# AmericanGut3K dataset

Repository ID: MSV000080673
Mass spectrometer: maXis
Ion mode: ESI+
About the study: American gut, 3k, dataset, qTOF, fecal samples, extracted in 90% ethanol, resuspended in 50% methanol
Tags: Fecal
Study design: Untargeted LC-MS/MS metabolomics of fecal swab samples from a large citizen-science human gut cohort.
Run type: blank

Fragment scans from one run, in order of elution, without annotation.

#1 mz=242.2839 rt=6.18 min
mass: 85.0918 95.0187 119.0855 125.9167 134.0881 149.1250 175.0351 242.2817
abundance: 9 6 8 10 5 13 5 100

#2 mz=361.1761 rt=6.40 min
mass: 119.0012 133.0839 247.1383 247.2368 269.2255 280.8835 295.2403 342.2549 358.9818 361.1765
abundance: 9 9 7 7 5 7 5 11 5 100

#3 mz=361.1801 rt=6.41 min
mass: 111.0730 133.0040 151.0720 176.8708 179.0870 205.0092 229.2169 271.0937 282.2747 322.9915 328.2709 346.1423 359.3642 361.1759
abundance: 7 5 6 5 5 5 6 8 6 6 4 6 5 100

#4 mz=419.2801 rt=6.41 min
mass: 85.0998 164.9196 178.9517 190.0667 191.1086 203.9140 207.8757 280.2726 317.0461 337.0600 384.0034 399.2690 419.2740
abundance: 12 9 7 10 6 12 10 9 12 11 6 7 100

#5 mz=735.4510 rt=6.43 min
mass: 87.0431 148.9709 167.0730 210.0735 240.0374 242.2670 245.9366 342.8969 356.0826 366.9265 394.3040 422.0467 518.8750 525.0218 556.3555 631.9161 668.2551 689.4376 731.4695 731.7469 732.4818 735.4506
abundance: 23 7 5 10 6 10 6 8 6 9 7 13 8 8 6 12 6 17 8 7 7 100

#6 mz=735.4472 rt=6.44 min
mass: 87.0431 157.0846 164.0168 197.0075 247.1707 295.1192 324.2441 382.1862 459.2604 467.1396 548.8710 554.8810 573.0469 586.6286 643.4568 689.4536 691.8096 697.0905 721.1027 732.5021 733.5252 735.4454
abundance: 5 5 6 6 4 6 5 6 8 8 6 7 5 6 9 24 4 5 4 9 5 100

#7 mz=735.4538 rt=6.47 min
mass: 98.0240 140.0488 196.9863 227.0479 243.2819 265.1738 304.1850 307.8140 371.2696 437.2155 444.8985 466.4886 631.3948 655.8420 680.9264 689.4418 690.4574 691.4561 692.7277 732.5043 733.5515 735.4514
abundance: 5 7 6 4 4 5 7 5 6 6 4 4 5 4 4 19 5 5 4 6 4 100

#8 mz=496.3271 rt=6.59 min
mass: 107.0832 157.1010 267.9215 283.1591 364.1758 377.2012 391.0094 442.6806 444.0241 473.7541 479.3611 485.3368 493.4198 494.5496
abundance: 77 87 70 62 60 45 40 62 100 92 72 77 57 62

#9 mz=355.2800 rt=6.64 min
mass: 77.0066 107.0583 129.0676 145.1028 147.0827 149.1021 177.1131 209.0319 221.2268 231.1248 238.9764 313.2902 313.7258 331.2267 331.3097 332.3075 333.6800 334.3042 353.2169 355.2852
abundance: 16 13 7 7 6 8 6 6 6 7 10 16 8 5 21 14 8 5 15 100

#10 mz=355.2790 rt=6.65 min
mass: 113.0784 117.0687 121.0689 131.0752 141.0678 171.0473 171.1304 173.1537 197.9388 202.8787 205.1901 304.2131 313.2910 314.2930 317.0957 331.3024 332.3066 333.3086 344.2212 350.3179 353.0140 355.2825
abundance: 7 7 11 9 11 8 7 9 11 9 12 13 9 14 7 44 21 11 8 8 12 100

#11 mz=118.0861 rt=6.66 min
mass: 117.6530 118.0858
abundance: 10 100

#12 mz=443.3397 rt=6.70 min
mass: 80.9495 123.0415 133.9667 142.9505 323.8969 380.8417 386.1706 389.2993 391.9719 439.8492 441.8374
abundance: 61 59 63 76 59 59 100 51 54 83 73

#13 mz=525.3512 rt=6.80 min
mass: 89.0489 117.0899 166.0893 175.1349 177.1169 215.0283 242.2685 258.1094 273.1890 407.1461 442.9678 449.3734 464.0029 465.2488 465.4417 509.4039 511.3365 522.6036 523.2696 525.3493
abundance: 12 6 9 8 5 9 10 8 11 7 5 5 12 6 10 12 7 13 8 100

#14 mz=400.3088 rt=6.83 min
mass: 245.9360 279.9821 311.1877 327.2931 357.2238 367.0023 398.1592 400.3108
abundance: 26 33 48 49 38 36 46 100

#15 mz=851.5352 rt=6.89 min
mass: 96.0442 159.1178 289.0642 313.2707 316.8146 364.9362 365.9075 427.2666 530.1586 542.8889 566.6891 573.3629 579.1075 759.4920 805.5211 808.0253 836.3479 846.5855 847.4992 847.5925 848.5343 851.5385
abundance: 5 6 7 5 6 5 7 4 7 6 6 5 4 5 18 7 6 5 5 16 5 100

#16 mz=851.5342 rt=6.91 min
mass: 223.0927 228.0669 264.1616 288.6905 303.0916 303.2330 406.7676 425.9301 432.8102 493.1740 548.9345 607.3502 682.2228 735.4871 779.8242 786.9070 805.5269 806.5344 807.5365 814.9948 847.5875 851.5364
abundance: 3 2 4 5 2 3 2 3 3 3 3 3 3 3 3 2 8 3 3 3 5 100

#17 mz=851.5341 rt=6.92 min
mass: 87.0424 203.1335 247.1503 261.1744 283.9847 286.2397 313.1655 356.2481 388.0118 399.1143 578.6436 589.3448 701.4301 805.5194 806.5259 833.1250 847.5692 847.6146 849.4424 849.5844 849.7356 851.5297
abundance: 7 4 5 5 4 4 3 4 3 4 5 4 4 10 8 4 8 4 3 4 6 100

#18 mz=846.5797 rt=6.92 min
mass: 87.0431 203.1258 285.1384 299.1481 307.1798 357.1780 386.7682 389.0020 541.5154 649.3794 659.4278 755.4510 805.5302 806.5359
abundance: 100 89 43 43 39 39 54 32 45 32 29 43 57 38

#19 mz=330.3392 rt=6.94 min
mass: 207.1200 223.0918 240.2669 249.9047 297.2819 312.1538 313.3306 330.3379
abundance: 9 11 7 5 9 10 8 100

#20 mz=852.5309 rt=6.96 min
mass: 80.9469 87.0442 140.0531 209.1293 238.1479 321.0320 436.9886 437.1943 441.2104 474.8243 657.3357 739.1471 759.4984 805.5181 805.5515 806.3162 806.5372
abundance: 43 59 57 36 55 41 34 29 38 33 43 40 38 100 83 28 72

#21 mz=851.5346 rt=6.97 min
mass: 82.0669 90.0529 144.0785 245.1143 435.3589 454.8909 525.0582 562.2515 562.5925 564.0170 565.4300 644.4465 724.7089 735.3547 747.4995 805.5223 808.0018 837.7563 846.5568 847.6014 848.6479 851.5306
abundance: 9 8 7 7 10 5 7 9 5 5 8 4 7 7 7 13 5 4 6 14 10 100

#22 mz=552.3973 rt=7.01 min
mass: 81.0315 87.0426 118.0928 143.1672 164.9211 167.0704 175.1337 186.1214 203.0669 213.1665 216.1452 256.1270 290.7046 291.2165 301.1997 388.2005 391.3701 420.8376 448.9723 504.6778 531.5430 550.6177
abundance: 37 57 33 51 41 39 55 71 63 57 65 39 69 47 61 43 65 43 39 57 47 100

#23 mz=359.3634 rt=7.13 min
mass: 88.0708 97.0667 111.1208 137.1299 213.1266 275.2343 287.9700 297.9846 304.3146 340.3370 357.2212 357.3194 359.3625
abundance: 48 31 46 33 54 52 31 35 44 38 100 35 77

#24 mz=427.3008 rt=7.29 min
mass: 133.0819 135.9820 167.0575 183.0282 336.3239 377.7296 380.1646 397.2233 425.3216 427.3014
abundance: 7 6 7 5 7 5 4 5 7 100

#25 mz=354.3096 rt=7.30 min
mass: 75.0240 76.0259 77.0036 95.0158 99.0616 107.0508 112.9676 131.0904 147.0833 167.1799 191.1536 212.2037 243.2208 253.2861 293.1663 313.2954 331.2639 331.3028 332.3039 334.7706 349.3206 351.3235
abundance: 9 10 9 17 11 9 8 27 11 7 11 11 16 9 9 8 9 100 31 15 8 10

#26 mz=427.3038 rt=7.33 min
mass: 87.0464 184.8906 277.8477 282.0709 282.8767 285.8163 307.2267 324.3096 347.7955 363.8197 365.2876 368.0520 374.8817 406.8085 407.2986 425.2952 425.3454 427.3040
abundance: 8 11 4 5 8 5 6 7 4 4 5 5 4 6 4 6 9 100

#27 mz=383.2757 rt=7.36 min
mass: 119.0860 177.1070 203.1363 251.1257 273.9866 283.2838 361.4236 381.0371 381.2999 381.3468 383.2789
abundance: 7 8 5 7 5 4 6 4 4 4 100

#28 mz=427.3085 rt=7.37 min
mass: 80.9466 187.9287 226.9574 286.2546 341.1009 382.3069 407.2710 423.8158 427.3043
abundance: 5 4 5 6 4 5 4 6 100

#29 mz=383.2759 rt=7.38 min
mass: 75.0255 87.0444 97.0652 109.1016 154.1277 162.0859 203.1300 237.0661 255.1973 368.0719 381.2246 383.2738
abundance: 7 4 7 7 4 4 8 7 5 7 8 100

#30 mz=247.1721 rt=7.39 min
mass: 119.0623 124.0863 125.0883 148.0896 165.0800 165.1056 222.1526 242.8945
abundance: 4 100 6 15 7 6 6 5
